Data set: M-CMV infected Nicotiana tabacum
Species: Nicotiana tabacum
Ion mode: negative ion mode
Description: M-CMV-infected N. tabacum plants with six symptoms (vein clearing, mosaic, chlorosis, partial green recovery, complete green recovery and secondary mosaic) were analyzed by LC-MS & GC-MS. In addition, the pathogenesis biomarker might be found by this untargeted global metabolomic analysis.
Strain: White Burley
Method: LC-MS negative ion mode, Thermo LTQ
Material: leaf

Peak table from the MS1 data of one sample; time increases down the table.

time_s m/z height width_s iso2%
145 146.0 6.6e3 44 -
147 194.9 5.6e3 2 -
148 421.1 1.1e4 2 7
149 515.0 5.0e3 2 10
150 351.2 2.3e4 2 4
152 191.0 1.5e4 2 -
152 352.8 6.0e3 2 -
153 367.1 6.7e3 2 -
154 126.1 2.2e4 3 -
154 467.2 1.4e4 2 11
161 467.3 4.9e3 2 14
161 319.1 3.4e4 2 3
163 235.1 5.5e3 2 -
163 261.1 8.9e3 2 -
165 319.0 2.5e4 2 9
165 175.1 7.4e3 2 -
169 697.0 5.1e3 2 14
172 701.4 7.3e3 2 14
174 387.0 6.0e3 2 -
175 686.3 8.6e4 2 10
176 855.1 5.2e3 2 -
176 198.0 1.8e6 2 -
176 200.0 5.9e5 2 1
176 396.9 2.4e5 2 -
176 398.9 1.6e5 2 28
176 396.3 2.9e4 3 -
176 600.1 2.0e4 2 -
176 419.1 1.5e4 2 -
176 243.8 1.5e4 2 -
176 620.2 1.4e4 2 -
176 821.0 1.3e4 2 -
176 819.0 1.0e4 2 -
176 234.0 1.0e4 2 -
176 282.0 1.0e4 3 -
176 618.2 1.0e4 2 -
176 636.2 1.0e4 2 -
176 634.2 9.3e3 2 -
176 421.2 9.3e3 2 24
176 293.2 9.2e3 2 -
176 622.3 6.9e3 2 26
176 602.2 6.4e3 2 -
176 236.0 6.3e3 2 -
176 245.9 5.3e3 2 -
176 638.2 5.0e3 2 -
176 261.1 4.9e3 2 -
176 284.1 4.6e3 3 18
176 823.0 8.9e3 3 24
176 437.2 5.4e3 2 -
177 468.0 1.6e4 2 -
177 269.1 1.3e4 2 10
177 470.0 6.7e3 2 -
177 702.3 3.4e5 2 10
177 350.8 7.6e3 3 -
179 681.1 2.1e4 2 10
180 331.1 8.5e3 2 7
181 716.2 1.7e4 2 -
182 255.2 1.9e4 3 -
182 146.0 5.5e3 13 -
184 684.4 1.4e4 2 -
184 350.3 8.6e3 2 -
185 686.4 6.5e4 2 11
185 716.4 3.8e4 2 11
185 685.6 1.2e4 3 -
185 702.3 1.2e5 2 10
185 385.2 1.5e4 2 -
185 351.1 4.4e3 3 -
186 730.3 4.4e3 2 21
188 387.1 2.4e4 3 5
188 430.8 8.4e3 2 -
190 242.2 3.2e5 4 -
190 484.2 1.2e4 2 -
190 486.9 7.1e4 2 -
190 684.4 1.2e4 2 17
190 509.1 7.7e3 2 -
191 242.0 5.3e5 2 -
191 244.0 5.1e5 2 1
191 716.4 4.8e4 3 10
191 488.9 3.6e4 2 5
191 486.2 2.6e4 3 -
191 777.8 2.1e4 3 -
191 779.8 1.8e4 2 11
191 328.0 7.2e3 2 -
191 325.9 6.7e3 3 -
191 507.1 5.2e3 2 -
191 226.2 6.6e3 2 -
191 625.0 4.9e3 2 -
192 725.4 5.5e3 2 13
194 698.4 3.3e4 2 11
194 598.2 1.8e4 4 7
195 535.3 5.5e4 3 8
195 571.1 6.9e3 6 -
196 684.3 7.9e3 2 -
196 381.2 6.1e3 2 11
197 730.4 7.4e3 3 15
199 805.3 4.5e3 2 17
199 837.3 9.1e3 2 13
200 803.1 5.1e3 4 -
201 821.3 1.4e4 2 14
202 417.2 1.1e4 2 8
207 449.3 8.1e4 3 8
